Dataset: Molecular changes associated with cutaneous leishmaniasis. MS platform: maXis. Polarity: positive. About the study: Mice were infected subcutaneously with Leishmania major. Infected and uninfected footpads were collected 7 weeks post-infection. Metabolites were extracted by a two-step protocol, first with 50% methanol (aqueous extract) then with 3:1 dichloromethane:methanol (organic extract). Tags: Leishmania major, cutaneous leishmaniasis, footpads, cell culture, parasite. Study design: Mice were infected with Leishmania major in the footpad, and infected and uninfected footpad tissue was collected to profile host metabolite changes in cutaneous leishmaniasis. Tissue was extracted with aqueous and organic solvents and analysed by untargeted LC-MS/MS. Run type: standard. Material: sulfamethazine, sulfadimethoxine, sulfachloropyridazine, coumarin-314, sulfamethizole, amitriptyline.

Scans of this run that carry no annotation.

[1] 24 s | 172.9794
# dominant [over 33%]
84.962
# intermediate [8 to 33%]
158.983 / 155.110 / 149.941 / 131.975 / 126.925 / 120.984 / 119.950 / 114.973 / 105.937 / 104.967 / 102.975 / 90.948 / 88.973
# minor [up to 8%]
166.969 / 148.939 / 147.960 / 146.960 / 135.041 / 133.975 / 125.917 / 117.941 / 109.916 / 108.960 / 106.976 / 105.051 / 104.011 / 100.949 / 98.986 / 98.951 / 96.091 / 95.087 / 91.958 / 85.952 / 80.993 / 74.958

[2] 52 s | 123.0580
# dominant [over 33%]
123.058 / 80.051
# intermediate [8 to 33%]
96.047 / 78.037
# minor [up to 8%]
95.061

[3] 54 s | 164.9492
# dominant [over 33%]
118.946 / 90.951 / 84.962
# intermediate [8 to 33%]
153.952 / 147.962 / 140.975 / 136.956 / 125.964 / 121.966 / 120.082 / 108.963 / 104.953 / 95.952 / 91.056 / 83.060
# minor [up to 8%]
113.074

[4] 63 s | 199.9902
# dominant [over 33%]
125.965 / 90.952
# intermediate [8 to 33%]
194.991 / 183.138 / 176.943 / 170.966 / 154.960 / 153.960 / 150.987 / 148.976 / 146.967 / 136.957 / 133.010 / 132.945 / 129.980 / 124.962 / 123.067 / 114.977 / 108.960 / 108.918 / 106.967 / 97.965
# minor [up to 8%]
159.961 / 149.033 / 113.959 / 109.011

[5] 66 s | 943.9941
# dominant [over 33%]
944.005
# intermediate [8 to 33%]
873.979 / 873.880 / 623.237 / 618.718 / 583.590 / 565.406 / 563.741 / 557.092 / 531.730 / 516.769 / 436.771 / 386.780 / 335.168
# minor [up to 8%]
627.583 / 618.934 / 588.807 / 444.792 / 185.959 / 158.956

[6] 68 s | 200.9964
# dominant [over 33%]
176.980 / 136.954 / 132.961 / 128.956 / 125.967 / 114.973 / 108.961 / 90.951 / 89.946
# intermediate [8 to 33%]
174.990 / 162.007 / 155.978 / 153.957 / 151.985 / 150.985 / 146.962 / 141.960 / 134.992 / 133.963 / 128.988 / 127.974 / 123.055 / 119.951 / 117.937 / 116.927 / 115.964 / 105.074 / 105.006 / 102.975 / 102.949 / 100.950 / 95.087 / 87.034 / 86.006 / 84.049 / 79.000

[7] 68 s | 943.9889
# dominant [over 33%]
943.982
# intermediate [8 to 33%]
941.532 / 911.939 / 847.667 / 685.587 / 641.549 / 605.444 / 603.065 / 600.743 / 420.717 / 352.821 / 350.796 / 277.878 / 253.906
# minor [up to 8%]
904.967 / 880.047 / 853.622 / 818.540 / 811.460 / 693.805 / 665.584 / 630.324 / 596.052 / 550.452 / 529.898 / 453.762 / 439.780 / 393.841

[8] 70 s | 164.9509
# dominant [over 33%]
136.954 / 90.950 / 84.962
# intermediate [8 to 33%]
159.015 / 154.965 / 138.994 / 125.968 / 121.978 / 120.981 / 118.971 / 118.950 / 116.950 / 114.970 / 108.961 / 102.973 / 100.947 / 94.968 / 88.960 / 80.056 / 74.958
# minor [up to 8%]
80.936

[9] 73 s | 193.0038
# dominant [over 33%]
123.968 / 84.964
# intermediate [8 to 33%]
174.994 / 169.970 / 166.984 / 164.986 / 162.975 / 154.969 / 147.000 / 135.949 / 135.044 / 134.976 / 133.963 / 132.966 / 118.945 / 116.970 / 108.963 / 107.964 / 107.052 / 102.975 / 100.994 / 100.969 / 100.944 / 98.091 / 90.951 / 82.942 / 78.998 / 74.956 / 74.929
# minor [up to 8%]
170.921 / 140.990 / 119.965 / 105.048 / 102.948 / 97.007 / 95.055

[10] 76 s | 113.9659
# dominant [over 33%]
90.951
# intermediate [8 to 33%]
113.967 / 108.963
# minor [up to 8%]
100.947 / 88.953

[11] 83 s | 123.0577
# dominant [over 33%]
123.058 / 80.053
# intermediate [8 to 33%]
96.047
# minor [up to 8%]
97.050

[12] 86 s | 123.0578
# dominant [over 33%]
123.056 / 80.052
# intermediate [8 to 33%]
105.046 / 96.049
# minor [up to 8%]
82.884 / 78.038
